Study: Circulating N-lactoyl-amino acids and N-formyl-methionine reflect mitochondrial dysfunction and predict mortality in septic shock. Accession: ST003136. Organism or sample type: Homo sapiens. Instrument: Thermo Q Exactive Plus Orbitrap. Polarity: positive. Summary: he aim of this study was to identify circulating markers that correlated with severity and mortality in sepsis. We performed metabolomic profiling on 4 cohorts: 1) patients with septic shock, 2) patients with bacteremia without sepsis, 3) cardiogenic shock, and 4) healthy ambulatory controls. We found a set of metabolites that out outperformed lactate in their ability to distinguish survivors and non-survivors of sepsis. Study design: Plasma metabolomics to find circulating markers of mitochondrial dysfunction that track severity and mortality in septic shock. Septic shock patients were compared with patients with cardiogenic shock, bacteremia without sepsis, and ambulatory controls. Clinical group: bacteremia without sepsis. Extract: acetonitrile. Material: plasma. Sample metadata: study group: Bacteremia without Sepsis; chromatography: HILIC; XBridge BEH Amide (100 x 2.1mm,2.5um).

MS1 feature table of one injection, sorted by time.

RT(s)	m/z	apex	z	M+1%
89	117.091	2.5e5	-	-
89	846.637	1.7e5	-	-
89	155.143	1.5e5	-	-
90	804.554	1.0e6	1	50
90	796.583	1.0e6	1	55
90	89.952	9.6e5	-	-
90	86.726	9.4e5	-	-
90	89.728	9.0e5	-	-
90	85.397	4.2e5	-	-
90	86.838	4.2e5	-	-
90	748.527	3.6e5	-	-
90	850.666	2.5e5	-	-
90	195.639	2.5e5	-	-
90	90.400	2.2e5	-	-
90	876.682	2.1e5	-	-
90	820.584	2.1e5	-	-
90	92.955	2.1e5	-	-
90	85.508	2.0e5	-	-
90	778.537	1.9e5	1	68
90	781.591	1.6e5	-	-
91	798.597	4.7e5	1	41
91	750.544	4.2e5	1	66
91	90.289	4.0e5	-	-
91	182.081	3.9e5	-	-
91	725.530	1.8e5	-	-
93	766.538	8.9e5	1	44
93	98.984	8.1e5	-	-
93	770.566	7.7e5	1	30
93	764.522	6.9e5	1	61
93	110.060	6.8e5	-	-
93	84.060	5.8e5	-	-
93	754.538	5.5e5	1	52
93	184.068	4.2e5	-	-
93	792.553	4.0e5	1	42
93	716.559	3.7e5	-	-
93	752.558	3.1e5	1	73
93	800.613	2.9e5	-	-
93	87.621	2.7e5	-	-
93	86.095	2.2e5	-	-
93	140.011	1.4e5	-	-
93	82.506	1.2e5	-	-
93	176.090	8.8e4	-	-
94	740.523	1.1e6	1	46
94	81.393	1.1e6	-	-
94	774.598	9.3e5	1	41
94	125.000	8.5e5	-	-
94	742.537	8.5e5	1	35
94	718.573	6.6e5	1	53
94	135.102	6.3e5	-	-
94	84.731	5.8e5	-	-
94	189.639	5.5e5	2	35
94	137.071	4.9e5	-	-
94	354.072	3.8e5	-	-
94	81.505	3.8e5	-	-
94	153.127	2.1e5	-	-
94	189.890	2.0e5	-	-
94	196.647	1.4e5	-	-
94	414.300	1.2e5	-	-
94	85.841	1.0e5	-	-
95	114.091	1.1e6	1	12
95	130.065	9.4e5	-	-
95	159.102	7.6e5	-	-
95	718.538	7.2e5	1	25
95	704.522	5.8e5	1	41
95	203.082	3.2e5	-	-
95	724.527	3.1e5	-	-
95	194.139	3.0e5	-	-
95	720.553	2.9e5	-	-
95	143.107	2.1e5	-	-
95	196.085	1.2e5	-	-
95	169.133	8.8e4	-	-
96	774.563	8.0e5	1	41
96	776.580	5.5e5	-	-
96	366.285	5.3e5	-	-
96	87.622	3.0e5	-	-
96	720.589	2.7e5	-	-
96	215.175	2.5e5	-	-
96	87.734	1.5e5	-	-
96	81.617	1.1e5	-	-
96	125.096	1.1e5	-	-
97	425.345	1.1e6	-	-
97	757.621	7.7e5	-	-
97	309.082	7.6e5	-	-
97	904.590	7.0e5	1	45
97	727.575	6.6e5	-	-
97	816.621	6.5e5	1	42
97	361.103	6.4e5	-	-
97	809.648	5.9e5	1	61
97	627.534	5.2e5	-	-
97	783.635	5.0e5	-	-
97	647.512	4.4e5	-	-
97	78.285	3.8e5	-	-
97	136.076	3.5e5	-	-
97	591.318	3.3e5	-	-
97	158.118	3.3e5	-	-
97	165.070	3.1e5	-	-
97	880.590	3.0e5	-	-
97	75.059	2.7e5	-	-
97	442.210	2.5e5	-	-
97	86.096	2.5e5	-	-
